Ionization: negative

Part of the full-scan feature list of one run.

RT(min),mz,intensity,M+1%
5.28,462.074,3.6e3,-
5.28,463.093,9.7e2,-
5.28,464.085,9.2e2,-
5.28,561.010,1.4e2,36
5.28,501.163,6.3e1,35
5.29,478.083,1.1e3,22
5.29,465.095,1.7e2,-
5.29,466.088,8.7e1,-
5.34,821.321,8.1e1,-
5.41,500.154,1.3e2,35
5.43,591.166,1.8e3,30
5.43,691.094,9.5e1,-
5.43,690.095,5.8e1,-
5.44,690.082,5.2e1,-
5.45,736.088,9.8e1,-
5.45,677.130,4.8e1,-
5.71,543.174,4.9e1,-
5.72,508.100,7.8e1,-
5.72,492.104,6.2e1,-
5.72,137.009,4.9e1,-
5.74,691.092,7.9e1,-
5.74,663.257,5.4e1,-
5.75,591.166,1.8e3,32
5.75,736.093,1.8e2,-
5.75,367.105,9.2e1,-
5.77,807.315,7.8e1,-
5.86,521.339,5.0e1,-
5.93,521.334,5.0e1,-
5.94,519.315,7.3e1,39
5.99,592.176,7.2e1,-
5.99,495.106,5.1e1,-
6.00,476.087,4.2e3,-
6.00,477.104,1.5e3,-
6.00,478.103,1.4e3,-
6.00,479.114,2.5e2,-
6.00,480.106,1.1e2,-
6.00,575.024,2.2e2,35
6.01,492.099,1.3e3,-
6.02,494.103,2.9e2,-
6.04,591.016,6.5e1,-
6.05,493.106,3.0e2,-
6.06,591.170,2.8e2,-
6.07,353.103,5.0e1,-
8.97,530.089,2.9e2,30
9.07,115.920,4.9e1,-
9.83,485.277,4.9e1,-
10.07,721.366,4.9e1,-
10.10,675.362,6.7e1,-
10.88,115.921,6.9e1,-
11.42,265.149,7.2e1,-
11.58,115.921,7.3e1,-
11.80,265.149,5.0e1,-
12.35,513.961,8.0e1,-
12.35,512.991,6.6e1,-
12.37,521.989,7.3e1,-
12.37,503.065,5.8e1,42
12.38,511.962,1.1e2,-
12.41,503.057,6.8e1,-
12.50,311.167,5.1e1,-
12.71,311.170,6.8e1,-
12.74,511.962,7.9e1,-
12.80,485.284,5.9e1,-
13.00,485.279,5.8e1,-
13.21,485.286,6.8e1,-
13.40,485.282,6.6e1,-
13.63,100.932,7.3e1,-
13.66,485.286,4.7e1,-
14.01,587.984,8.6e1,41
14.05,585.983,6.7e1,-
14.08,165.041,4.8e1,-
14.11,134.894,5.7e1,-
14.17,223.028,1.3e2,-
14.50,134.894,6.0e1,-
14.55,117.927,4.7e1,-
14.63,117.925,5.3e1,-
14.75,325.184,4.9e1,-
14.95,144.924,5.7e1,-
15.09,325.183,5.0e1,-
15.12,136.892,4.8e1,-
15.17,134.895,9.0e1,13
15.21,395.258,5.7e1,-
15.23,200.856,5.8e1,-
15.26,216.854,6.6e1,-
15.34,144.923,5.2e1,-
15.35,134.896,8.7e1,-
15.35,223.028,7.2e1,-
15.36,199.849,9.1e1,-
15.37,116.924,3.9e2,-
15.43,101.933,5.0e1,-
15.43,136.891,4.7e1,-
15.48,405.269,1.2e2,-
15.49,199.852,1.2e2,-
15.50,144.923,5.7e1,-
15.54,144.925,5.7e1,-
15.68,125.929,4.9e1,-
15.69,117.927,9.7e1,-
15.70,199.852,1.1e2,-
15.73,134.895,8.9e1,-
15.85,113.928,4.8e1,-
15.92,216.855,4.9e1,-
